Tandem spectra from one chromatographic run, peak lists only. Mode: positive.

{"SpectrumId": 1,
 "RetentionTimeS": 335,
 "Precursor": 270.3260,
 "moz": [120.112, 161.124, 169.061, 173.100, 196.956, 206.058, 209.146, 213.177, 227.185, 233.233, 241.072, 241.171, 251.197, 268.258],
 "i": [41, 64, 48, 100, 64, 46, 82, 16, 66, 74, 85, 36, 69, 77]}

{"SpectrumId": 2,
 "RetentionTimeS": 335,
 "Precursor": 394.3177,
 "moz": [111.082, 124.916, 137.132, 156.081, 182.985, 183.099, 201.982, 213.224, 223.130, 239.133, 243.169, 259.212, 268.219, 271.147, 275.153, 288.804, 305.103, 311.129, 325.106, 331.166, 333.150, 333.357, 351.194, 359.221, 379.184, 379.300, 387.182, 392.249],
 "i": [61, 21, 54, 79, 56, 52, 49, 23, 45, 65, 59, 49, 62, 70, 58, 48, 52, 100, 44, 20, 34, 32, 70, 58, 28, 65, 58, 52]}

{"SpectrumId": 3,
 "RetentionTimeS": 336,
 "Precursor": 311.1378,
 "moz": [102.133, 142.915, 142.940, 155.103, 157.095, 179.074, 193.096, 207.033, 210.048, 225.888, 251.125, 253.179, 267.245, 274.998, 282.103, 292.193, 293.177, 293.210, 294.203, 297.692, 309.198],
 "i": [26, 21, 100, 25, 18, 25, 16, 25, 18, 3, 17, 25, 27, 20, 29, 27, 22, 45, 7, 31, 7]}

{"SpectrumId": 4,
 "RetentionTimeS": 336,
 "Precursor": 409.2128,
 "moz": [122.973, 150.930, 162.823, 179.986, 200.088, 239.121, 240.977, 257.048, 263.162, 279.222, 316.856, 320.205, 356.687, 360.142, 366.107, 366.142, 366.214, 389.187, 390.376, 396.392, 401.839, 401.886, 405.854, 406.371, 407.190, 407.234, 407.290, 407.367],
 "i": [74, 68, 65, 98, 77, 72, 61, 60, 63, 84, 67, 100, 77, 56, 63, 70, 37, 77, 60, 56, 46, 54, 70, 79, 51, 89, 65, 84]}

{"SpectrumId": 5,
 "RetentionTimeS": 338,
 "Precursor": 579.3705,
 "moz": [101.057, 130.068, 133.081, 147.053, 205.116, 276.138, 291.200, 311.128, 312.116, 313.137, 335.227, 363.212, 367.178, 369.240, 376.302, 395.263, 411.231, 423.137, 424.280, 446.133, 449.224, 483.305, 486.284, 507.264, 510.195, 523.337, 577.334, 577.816],
 "i": [59, 55, 47, 56, 59, 48, 76, 100, 44, 52, 43, 85, 57, 57, 47, 48, 56, 45, 44, 48, 45, 45, 44, 51, 62, 57, 79, 56]}

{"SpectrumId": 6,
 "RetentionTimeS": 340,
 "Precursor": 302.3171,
 "moz": [86.079, 136.110, 176.090, 179.073, 231.174, 233.129, 234.298, 240.263, 242.285, 256.126, 259.241, 266.286, 267.277, 271.180, 282.280, 283.016, 283.763, 284.294, 285.028, 285.298, 286.293, 288.016, 295.217, 300.027, 300.322],
 "i": [14, 21, 17, 20, 13, 14, 2, 15, 17, 21, 11, 13, 6, 17, 13, 7, 11, 73, 4, 15, 5, 4, 9, 8, 100]}

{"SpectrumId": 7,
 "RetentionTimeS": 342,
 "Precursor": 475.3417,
 "moz": [175.090, 179.137, 187.095, 199.169, 200.908, 217.109, 227.127, 240.158, 275.113, 285.206, 290.114, 300.227, 311.128, 313.223, 314.232, 326.204, 337.263, 337.698, 338.917, 380.152, 385.835, 406.185, 423.239, 429.196, 445.267, 457.712, 460.270, 470.319],
 "i": [81, 70, 81, 87, 70, 75, 67, 78, 75, 70, 90, 65, 71, 67, 84, 76, 73, 68, 100, 67, 70, 71, 65, 87, 98, 87, 70, 68]}

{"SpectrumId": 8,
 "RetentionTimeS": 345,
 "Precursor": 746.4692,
 "moz": [126.093, 177.111, 191.140, 227.191, 248.015, 268.196, 273.140, 288.280, 330.268, 382.041, 401.232, 465.228, 479.357, 493.318, 504.605, 512.197, 535.278, 608.342, 635.709, 721.054, 724.130, 734.999, 743.477, 743.947, 744.423, 744.727, 744.773, 744.931],
 "i": [63, 74, 67, 66, 67, 79, 66, 84, 60, 66, 70, 64, 64, 61, 69, 87, 60, 67, 74, 86, 64, 69, 93, 100, 70, 93, 66, 74]}

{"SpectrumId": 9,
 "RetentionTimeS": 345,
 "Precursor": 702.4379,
 "moz": [199.170, 209.155, 227.196, 243.162, 245.081, 265.154, 298.186, 316.841, 337.062, 382.325, 395.207, 465.301, 532.367, 583.258, 607.013, 622.646, 648.027, 654.889, 655.338, 665.294, 680.877, 687.963, 693.392, 699.365, 699.444, 699.930, 700.381, 700.927],
 "i": [100, 56, 57, 56, 57, 52, 81, 66, 63, 52, 60, 60, 53, 57, 58, 57, 62, 57, 57, 55, 55, 54, 63, 85, 63, 67, 69, 62]}

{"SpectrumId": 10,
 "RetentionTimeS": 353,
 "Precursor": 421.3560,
 "moz": [85.998, 88.933, 102.058, 109.104, 168.915, 177.090, 179.012, 220.938, 261.923, 284.001, 292.186, 296.295, 297.280, 317.043, 318.270, 321.301, 338.097, 348.336, 363.320, 364.337, 374.995, 378.127, 383.096, 390.227, 419.172, 419.200, 419.237, 419.396],
 "i": [61, 44, 43, 57, 55, 64, 63, 51, 52, 63, 56, 100, 51, 71, 69, 61, 57, 45, 76, 45, 57, 53, 53, 65, 45, 53, 47, 47]}

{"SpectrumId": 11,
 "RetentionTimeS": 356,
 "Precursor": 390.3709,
 "moz": [136.992, 149.058, 173.100, 204.177, 209.045, 222.218, 223.133, 230.802, 241.146, 242.920, 243.169, 253.207, 253.958, 255.233, 257.178, 266.910, 269.247, 270.299, 328.084, 330.160, 347.178, 349.132, 349.172, 351.131, 356.314, 367.138, 385.972, 388.341],
 "i": [8, 8, 7, 11, 8, 8, 8, 11, 11, 9, 9, 16, 7, 15, 9, 8, 27, 11, 9, 7, 8, 16, 7, 8, 11, 22, 12, 100]}

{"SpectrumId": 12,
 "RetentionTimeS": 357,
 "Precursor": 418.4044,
 "moz": [102.088, 216.869, 223.802, 245.293, 255.232, 266.176, 268.300, 268.330, 301.191, 312.322, 313.328, 316.197, 323.293, 335.286, 356.354, 357.146, 357.360, 367.174, 371.247, 373.255, 376.179, 378.684, 392.743, 398.339, 402.257, 416.251, 416.294, 416.373],
 "i": [37, 49, 46, 40, 42, 46, 32, 38, 36, 100, 40, 37, 47, 44, 99, 36, 49, 55, 32, 35, 35, 32, 49, 39, 43, 36, 46, 45]}

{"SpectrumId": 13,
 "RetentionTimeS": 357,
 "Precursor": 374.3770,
 "moz": [129.092, 165.130, 201.159, 213.163, 214.269, 217.065, 243.166, 253.210, 254.223, 263.233, 267.014, 270.771, 283.273, 297.259, 306.300, 311.143, 312.322, 313.334, 315.196, 336.328, 337.324, 354.338, 354.956, 359.096, 364.833, 372.125, 372.340, 372.371],
 "i": [29, 38, 33, 19, 24, 23, 23, 100, 24, 22, 22, 31, 37, 29, 21, 24, 28, 21, 33, 39, 26, 48, 38, 19, 27, 18, 87, 52]}

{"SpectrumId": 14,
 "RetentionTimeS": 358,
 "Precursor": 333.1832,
 "moz": [119.082, 215.050, 222.263, 250.211, 253.052, 253.214, 254.219, 255.232, 259.078, 265.200, 269.305, 272.246, 290.175, 291.187, 293.057, 294.193, 313.203, 331.155, 331.193, 331.216, 331.329],
 "i": [19, 31, 11, 27, 25, 100, 28, 42, 24, 25, 35, 20, 24, 29, 22, 10, 20, 25, 20, 27, 35]}

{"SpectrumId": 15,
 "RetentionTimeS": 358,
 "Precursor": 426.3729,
 "moz": [95.083, 100.074, 120.863, 131.085, 147.049, 159.127, 197.110, 209.089, 210.212, 253.220, 270.234, 286.937, 307.136, 307.274, 308.299, 309.285, 319.141, 322.335, 326.201, 333.168, 382.941, 384.414, 387.178, 390.270, 417.735, 421.457, 424.256, 424.341],
 "i": [41, 39, 63, 48, 72, 45, 45, 42, 40, 31, 33, 47, 60, 66, 100, 53, 40, 38, 36, 72, 51, 41, 43, 40, 38, 33, 41, 34]}

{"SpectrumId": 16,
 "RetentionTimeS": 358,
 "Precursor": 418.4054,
 "moz": [75.087, 93.121, 102.098, 132.093, 175.059, 209.809, 221.142, 232.128, 259.116, 263.158, 265.783, 268.294, 279.149, 285.294, 293.170, 294.323, 294.934, 302.941, 313.154, 314.349, 318.313, 341.266, 356.358, 357.149, 357.360, 358.135, 376.847, 386.145],
 "i": [36, 47, 44, 42, 36, 53, 41, 64, 39, 65, 34, 100, 37, 35, 36, 44, 50, 34, 36, 35, 49, 58, 80, 34, 74, 34, 35, 42]}

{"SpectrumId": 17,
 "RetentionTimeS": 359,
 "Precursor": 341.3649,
 "moz": [97.896, 109.102, 138.023, 140.074, 140.129, 149.078, 167.110, 172.804, 192.960, 255.241, 274.322, 277.174, 279.116, 282.287, 282.752, 290.986, 296.295, 297.287, 298.953, 301.160, 302.210, 311.662, 313.725, 319.265, 339.072, 339.174, 339.269, 339.328],
 "i": [24, 38, 50, 42, 50, 31, 34, 23, 35, 47, 38, 37, 41, 70, 12, 16, 100, 48, 21, 39, 31, 46, 38, 44, 48, 40, 30, 26]}

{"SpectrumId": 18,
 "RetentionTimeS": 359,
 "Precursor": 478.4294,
 "moz": [121.097, 139.155, 209.964, 218.131, 247.176, 284.300, 286.869, 287.193, 296.203, 303.232, 322.167, 339.283, 351.127, 367.159, 369.171, 380.685, 387.997, 411.167, 413.143, 417.226, 424.174, 425.335, 428.167, 439.148, 475.935, 476.320, 476.400, 476.799],
 "i": [47, 77, 75, 59, 60, 66, 55, 54, 50, 50, 47, 87, 54, 54, 67, 62, 56, 49, 49, 51, 49, 46, 55, 100, 70, 51, 59, 61]}

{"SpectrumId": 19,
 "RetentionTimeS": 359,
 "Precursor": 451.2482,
 "moz": [141.018, 177.106, 179.100, 204.077, 277.134, 280.194, 335.227, 348.158, 351.143, 355.800, 363.321, 371.105, 371.181, 373.209, 383.159, 392.155, 393.283, 395.223, 406.154, 408.124, 409.651, 411.163, 429.964, 444.156, 444.223, 448.305, 449.288, 449.321],
 "i": [60, 63, 61, 60, 58, 73, 60, 73, 100, 90, 84, 66, 55, 66, 55, 61, 58, 58, 55, 69, 63, 61, 58, 57, 69, 63, 54, 84]}

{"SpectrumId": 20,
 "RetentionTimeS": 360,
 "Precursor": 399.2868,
 "moz": [99.045, 133.081, 135.114, 153.124, 222.108, 241.774, 281.251, 282.280, 296.251, 296.293, 296.340, 297.297, 307.293, 308.290, 351.249, 355.158, 356.161, 357.143, 366.049, 370.690, 379.305, 391.190, 394.147, 396.902, 397.215, 397.249, 397.288, 397.339],
 "i": [19, 14, 20, 16, 14, 15, 17, 33, 17, 100, 19, 52, 15, 25, 16, 19, 20, 40, 16, 19, 17, 18, 19, 17, 18, 20, 28, 19]}

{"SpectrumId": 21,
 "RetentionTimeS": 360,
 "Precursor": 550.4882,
 "moz": [124.083, 125.053, 146.116, 155.098, 173.082, 190.134, 199.098, 203.157, 255.127, 265.173, 267.238, 268.291, 289.142, 331.191, 365.135, 386.293, 400.376, 447.277, 494.569, 496.829, 532.451, 546.218, 547.361, 548.282, 548.326, 548.373, 548.403, 548.471],
 "i": [51, 47, 42, 40, 41, 50, 40, 57, 40, 45, 50, 58, 54, 51, 42, 43, 74, 50, 55, 58, 60, 43, 100, 54, 51, 56, 47, 41]}

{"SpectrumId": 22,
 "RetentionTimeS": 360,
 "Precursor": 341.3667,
 "moz": [125.031, 230.182, 240.936, 247.899, 254.250, 255.228, 281.778, 283.247, 296.286, 297.293, 297.327, 301.183, 305.203, 323.199, 339.174, 339.237, 339.329],
 "i": [67, 60, 63, 56, 61, 67, 97, 46, 44, 75, 84, 63, 67, 58, 49, 100, 51]}

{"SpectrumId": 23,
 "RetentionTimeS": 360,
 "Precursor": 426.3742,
 "moz": [115.043, 116.142, 131.080, 139.077, 157.981, 173.092, 205.002, 208.160, 214.271, 253.207, 287.162, 307.272, 308.282, 321.691, 322.305, 323.307, 324.316, 331.665, 351.197, 355.259, 356.175, 357.152, 377.078, 381.306, 383.240, 401.762, 424.263, 424.333],
 "i": [30, 36, 26, 26, 21, 30, 36, 33, 28, 26, 21, 25, 55, 21, 100, 26, 23, 25, 37, 23, 23, 22, 28, 24, 23, 23, 29, 27]}

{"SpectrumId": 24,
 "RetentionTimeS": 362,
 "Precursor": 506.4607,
 "moz": [102.078, 110.081, 121.060, 124.081, 145.016, 152.858, 220.137, 221.110, 227.164, 253.179, 312.326, 313.328, 333.200, 337.285, 338.273, 360.205, 370.242, 380.727, 412.673, 449.329, 474.793, 486.789, 490.431, 503.483, 503.764, 504.297, 504.426, 504.783],
 "i": [45, 44, 36, 50, 52, 42, 47, 36, 44, 40, 40, 39, 44, 41, 40, 41, 43, 45, 44, 61, 42, 67, 38, 46, 47, 44, 100, 49]}

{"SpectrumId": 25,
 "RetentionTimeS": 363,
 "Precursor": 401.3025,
 "moz": [99.077, 107.085, 156.093, 171.137, 185.116, 255.235, 262.874, 267.320, 281.241, 283.272, 296.297, 297.295, 306.195, 308.294, 313.178, 317.210, 336.328, 338.244, 339.255, 340.299, 342.344, 359.085, 360.402, 385.257, 386.320, 393.733, 398.323, 399.270],
 "i": [22, 18, 22, 21, 24, 21, 18, 25, 27, 37, 100, 36, 23, 21, 29, 31, 21, 21, 22, 64, 18, 22, 19, 19, 22, 25, 20, 25]}

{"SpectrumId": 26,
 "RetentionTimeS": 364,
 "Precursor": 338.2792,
 "moz": [167.102, 173.079, 222.126, 235.136, 237.176, 239.182, 244.138, 277.172, 279.195, 279.821, 287.203, 296.294, 299.160, 334.950, 335.307, 336.215],
 "i": [47, 70, 54, 18, 45, 19, 65, 55, 70, 39, 45, 100, 45, 32, 54, 64]}

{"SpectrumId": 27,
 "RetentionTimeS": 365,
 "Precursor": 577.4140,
 "moz": [102.066, 135.114, 146.090, 188.147, 195.064, 199.132, 209.117, 221.137, 227.203, 243.126, 251.125, 263.152, 295.167, 305.183, 357.134, 367.292, 414.471, 426.402, 437.242, 458.173, 479.227, 481.041, 483.274, 550.964, 567.890, 574.338, 575.088, 575.852],
 "i": [58, 52, 62, 59, 61, 53, 62, 53, 100, 61, 60, 64, 52, 51, 56, 62, 87, 55, 52, 53, 54, 52, 72, 76, 58, 55, 61, 59]}

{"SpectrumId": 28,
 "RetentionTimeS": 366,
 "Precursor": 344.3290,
 "moz": [105.031, 106.039, 106.084, 107.860, 111.075, 116.959, 144.884, 163.074, 174.120, 240.229, 248.178, 282.280, 283.262, 284.350, 296.289, 297.214, 303.044, 303.152, 309.183, 328.192, 342.274, 342.334, 342.358],
 "i": [32, 34, 34, 24, 30, 29, 25, 100, 6, 22, 31, 38, 40, 28, 34, 21, 34, 45, 38, 35, 28, 41, 62]}

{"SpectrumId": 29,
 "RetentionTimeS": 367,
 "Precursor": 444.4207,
 "moz": [96.088, 102.090, 109.100, 126.124, 133.081, 135.044, 170.065, 211.160, 216.163, 220.004, 227.062, 267.222, 283.260, 293.295, 320.322, 331.162, 335.001, 339.265, 351.123, 354.674, 365.139, 376.190, 381.279, 383.279, 386.383, 418.251, 427.384, 441.308],
 "i": [54, 55, 74, 54, 55, 46, 44, 55, 48, 71, 65, 64, 49, 49, 52, 45, 69, 64, 51, 63, 49, 44, 43, 100, 76, 50, 63, 63]}

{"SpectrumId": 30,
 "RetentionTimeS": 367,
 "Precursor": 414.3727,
 "moz": [135.003, 150.027, 154.031, 166.090, 211.024, 211.128, 224.890, 245.143, 248.134, 283.270, 295.260, 296.275, 309.740, 310.177, 313.153, 317.674, 323.085, 325.669, 328.408, 339.093, 356.994, 371.135, 371.189, 372.155, 376.290, 395.907, 403.207, 412.336],
 "i": [56, 45, 49, 60, 63, 50, 53, 45, 53, 65, 100, 45, 56, 38, 56, 38, 51, 49, 47, 47, 51, 40, 51, 49, 44, 51, 59, 83]}

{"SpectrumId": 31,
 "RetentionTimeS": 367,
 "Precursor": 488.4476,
 "moz": [107.095, 133.063, 135.125, 155.090, 161.025, 161.063, 176.127, 205.025, 223.138, 225.042, 284.252, 305.151, 314.281, 325.224, 331.260, 357.683, 365.148, 367.242, 381.197, 383.166, 400.267, 402.189, 406.170, 419.179, 427.393, 450.249, 451.149, 454.745],
 "i": [84, 74, 74, 74, 75, 89, 89, 74, 77, 91, 100, 72, 79, 84, 72, 84, 88, 79, 93, 96, 93, 89, 82, 79, 96, 75, 82, 89]}

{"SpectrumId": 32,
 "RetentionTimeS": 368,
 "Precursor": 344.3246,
 "moz": [107.043, 109.087, 163.072, 165.083, 167.014, 174.967, 197.129, 212.132, 239.203, 244.147, 253.217, 278.155, 283.261, 284.261, 291.271, 311.181, 323.672, 327.197, 342.356],
 "i": [57, 34, 50, 40, 46, 6, 59, 31, 50, 45, 45, 18, 100, 72, 19, 50, 52, 51, 81]}

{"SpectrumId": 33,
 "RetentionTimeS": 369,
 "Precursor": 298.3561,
 "moz": [113.064, 159.934, 203.052, 215.062, 224.136, 227.059, 245.225, 257.244, 258.101, 279.235, 281.238, 283.090, 296.238],
 "i": [47, 85, 62, 35, 100, 35, 47, 47, 45, 58, 23, 62, 40]}

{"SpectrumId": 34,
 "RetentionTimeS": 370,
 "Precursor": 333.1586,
 "moz": [91.961, 125.094, 158.848, 173.052, 189.068, 195.114, 203.140, 204.179, 207.827, 211.209, 214.073, 239.185, 240.268, 259.084, 264.163, 271.200, 273.265, 273.973, 276.221, 283.260, 286.088, 289.769, 294.239, 307.094, 314.165, 314.215, 331.057, 331.228],
 "i": [51, 45, 64, 51, 46, 53, 65, 66, 50, 47, 51, 61, 100, 53, 81, 42, 57, 51, 69, 47, 68, 65, 46, 47, 61, 58, 58, 96]}

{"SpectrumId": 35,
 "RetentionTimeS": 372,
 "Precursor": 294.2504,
 "moz": [76.947, 76.993, 113.091, 121.097, 135.121, 143.124, 151.116, 160.133, 161.141, 162.140, 167.079, 175.143, 179.139, 180.154, 184.010, 192.919, 203.111, 207.139, 209.112, 213.107, 233.011, 237.213, 239.123, 241.196, 277.220, 278.185, 292.250],
 "i": [15, 5, 13, 15, 14, 15, 11, 100, 16, 12, 18, 17, 13, 19, 19, 8, 13, 14, 15, 20, 5, 11, 5, 15, 12, 15, 14]}

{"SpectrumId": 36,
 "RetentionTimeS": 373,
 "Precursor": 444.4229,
 "moz": [135.000, 175.132, 183.001, 216.933, 234.962, 237.237, 270.250, 294.325, 322.234, 338.251, 345.008, 345.226, 345.969, 347.248, 354.956, 355.132, 355.181, 356.344, 365.134, 382.274, 382.368, 395.096, 400.168, 401.176, 403.027, 409.232, 421.444, 442.169],
 "i": [64, 56, 58, 64, 75, 86, 58, 86, 88, 59, 66, 90, 83, 75, 90, 81, 68, 71, 83, 75, 69, 75, 75, 100, 97, 76, 66, 68]}

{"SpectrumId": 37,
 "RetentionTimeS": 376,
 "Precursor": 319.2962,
 "moz": [104.852, 111.111, 119.052, 133.085, 139.992, 142.122, 151.099, 152.984, 161.134, 166.984, 169.195, 213.209, 223.133, 227.272, 228.991, 233.032, 242.223, 263.078, 267.089, 279.126, 300.279, 317.157, 317.206],
 "i": [26, 19, 26, 44, 6, 14, 22, 9, 20, 25, 17, 22, 24, 17, 19, 14, 25, 14, 23, 15, 15, 18, 100]}

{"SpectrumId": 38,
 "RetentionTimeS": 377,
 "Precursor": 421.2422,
 "moz": [122.080, 153.131, 156.091, 168.145, 179.106, 189.109, 197.171, 240.260, 242.967, 287.122, 301.163, 316.685, 318.363, 321.149, 321.206, 323.805, 341.266, 341.333, 342.270, 343.264, 363.151, 366.198, 383.178, 391.682, 391.741, 394.749, 402.297, 419.271],
 "i": [4, 3, 4, 4, 5, 3, 5, 4, 5, 4, 4, 3, 4, 4, 4, 4, 100, 4, 20, 7, 4, 4, 5, 4, 4, 4, 4, 3]}

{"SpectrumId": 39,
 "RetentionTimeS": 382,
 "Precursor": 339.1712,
 "moz": [133.083, 142.935, 263.239, 270.233, 278.042, 301.062, 313.178, 324.320, 333.182, 337.095, 337.238, 337.314],
 "i": [59, 100, 46, 40, 69, 42, 45, 52, 52, 45, 20, 40]}

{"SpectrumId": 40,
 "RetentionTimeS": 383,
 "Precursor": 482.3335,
 "moz": [95.082, 109.098, 136.085, 136.917, 155.182, 169.122, 188.144, 206.260, 243.165, 244.086, 247.210, 265.170, 279.112, 279.831, 283.261, 284.266, 305.234, 306.825, 329.198, 365.155, 377.217, 379.253, 380.300, 402.356, 440.334, 452.283, 461.274, 461.749],
 "i": [7, 8, 10, 10, 9, 9, 8, 8, 12, 17, 9, 8, 11, 9, 100, 20, 8, 7, 8, 10, 8, 7, 8, 43, 7, 8, 8, 13]}

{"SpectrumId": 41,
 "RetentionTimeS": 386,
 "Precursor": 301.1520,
 "moz": [119.086, 123.112, 127.071, 156.151, 160.067, 169.109, 170.029, 173.934, 181.162, 212.083, 222.098, 226.214, 231.110, 266.257, 283.167, 283.250, 285.967],
 "i": [65, 72, 57, 70, 50, 87, 50, 30, 33, 59, 94, 93, 100, 93, 63, 65, 37]}

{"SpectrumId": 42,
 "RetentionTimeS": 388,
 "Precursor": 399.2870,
 "moz": [185.067, 231.125, 241.214, 250.749, 263.287, 292.784, 293.213, 296.854, 309.267, 310.279, 310.310, 311.318, 319.277, 319.304, 339.152, 373.762, 376.711, 379.846, 382.290, 389.735, 390.320, 395.013, 396.371, 397.199, 397.240, 397.277, 397.412, 397.744],
 "i": [54, 70, 54, 63, 81, 53, 61, 61, 91, 61, 67, 56, 64, 56, 64, 86, 84, 70, 60, 73, 77, 71, 63, 56, 56, 71, 51, 100]}

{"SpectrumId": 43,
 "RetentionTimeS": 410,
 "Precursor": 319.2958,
 "moz": [103.078, 113.133, 115.866, 128.990, 133.084, 151.097, 152.096, 196.973, 213.215, 246.263, 251.181, 270.112, 277.150],
 "i": [9, 60, 46, 12, 35, 100, 18, 41, 32, 47, 43, 38, 33]}

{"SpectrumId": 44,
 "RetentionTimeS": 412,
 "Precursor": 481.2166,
 "moz": [133.067, 168.107, 177.112, 190.049, 199.123, 225.254, 246.210, 255.228, 264.157, 265.157, 281.244, 283.180, 283.260, 319.151, 369.213, 384.230, 397.164, 399.316, 422.359, 423.319, 423.325, 442.370, 465.371, 467.914, 477.111, 478.334, 479.279, 479.322],
 "i": [37, 100, 99, 48, 50, 46, 69, 37, 45, 96, 40, 45, 43, 57, 39, 49, 41, 52, 40, 71, 91, 43, 70, 45, 39, 69, 50, 40]}

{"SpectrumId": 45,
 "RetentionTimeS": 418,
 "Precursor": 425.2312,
 "moz": [125.094, 153.099, 188.101, 188.131, 224.971, 232.125, 240.149, 255.232, 260.820, 262.952, 306.240, 335.187, 337.143, 358.030, 362.029, 365.191, 366.850, 369.151, 381.275, 385.078, 385.171, 386.160, 387.240, 394.187, 418.418, 422.343, 423.273, 423.356],
 "i": [40, 43, 41, 46, 39, 51, 43, 48, 43, 46, 41, 62, 50, 39, 48, 51, 59, 39, 50, 39, 100, 40, 51, 45, 55, 45, 100, 39]}

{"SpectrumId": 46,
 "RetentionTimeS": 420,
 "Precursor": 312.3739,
 "moz": [115.085, 155.103, 161.101, 165.135, 166.113, 173.134, 179.180, 193.965, 200.099, 201.157, 234.883, 235.188, 236.053, 245.795, 252.154, 269.185, 270.113, 282.233, 289.207, 309.071, 310.714],
 "i": [65, 68, 74, 74, 89, 65, 91, 60, 70, 68, 72, 49, 54, 68, 65, 72, 74, 74, 100, 89, 100]}

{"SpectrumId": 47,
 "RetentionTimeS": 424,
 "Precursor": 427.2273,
 "moz": [77.021, 97.009, 139.070, 142.937, 175.130, 294.199, 296.038, 296.110, 303.290, 306.121, 311.305, 324.327, 348.175, 352.197, 352.283, 375.252, 379.226, 379.357, 391.315, 394.764, 408.354, 409.340, 411.319, 424.275, 424.308, 425.210, 425.255, 425.297],
 "i": [38, 44, 64, 50, 44, 51, 51, 46, 42, 53, 56, 87, 60, 66, 61, 50, 42, 62, 43, 54, 41, 49, 38, 50, 51, 37, 38, 100]}

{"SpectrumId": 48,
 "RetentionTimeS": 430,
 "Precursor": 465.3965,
 "moz": [127.051, 127.141, 133.085, 137.092, 154.907, 161.136, 177.111, 184.215, 224.037, 227.238, 247.160, 253.162, 255.235, 267.167, 271.266, 283.165, 283.188, 284.196, 351.209, 365.182, 369.332, 370.212, 370.300, 402.337, 442.308, 445.230, 446.074, 463.298],
 "i": [43, 47, 94, 47, 43, 49, 98, 51, 67, 59, 55, 52, 49, 56, 51, 88, 85, 60, 47, 45, 49, 64, 48, 52, 56, 45, 59, 100]}

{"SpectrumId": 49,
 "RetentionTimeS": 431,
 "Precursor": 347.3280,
 "moz": [98.904, 127.150, 128.944, 133.085, 151.095, 152.097, 153.104, 173.116, 227.173, 284.145, 327.172, 327.237, 333.298, 345.148, 347.329],
 "i": [28, 47, 27, 33, 100, 38, 9, 22, 31, 40, 23, 22, 26, 39, 25]}

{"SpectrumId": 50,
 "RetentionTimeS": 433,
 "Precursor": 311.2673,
 "moz": [107.047, 135.041, 135.113, 161.095, 212.915, 216.025, 230.922, 255.721, 263.939, 273.093, 276.068, 289.168, 298.240, 303.214, 308.902, 309.125],
 "i": [29, 100, 12, 68, 33, 25, 29, 15, 24, 45, 27, 17, 19, 20, 24, 46]}

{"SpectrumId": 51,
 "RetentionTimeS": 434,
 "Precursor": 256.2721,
 "moz": [191.996, 199.907, 212.230, 225.140, 231.100, 231.125, 254.240],
 "i": [21, 58, 85, 83, 100, 50, 73]}

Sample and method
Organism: Homo sapiens
Instrument: maXis
Study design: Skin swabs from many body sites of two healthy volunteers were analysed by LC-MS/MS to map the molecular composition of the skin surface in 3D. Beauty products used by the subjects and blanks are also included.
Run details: clinical group: healthy; material: skin swab; extract: ethanol-water (1:1); method: electrospray ionization (positive), C18 reverse phase, maXis Impact
Title: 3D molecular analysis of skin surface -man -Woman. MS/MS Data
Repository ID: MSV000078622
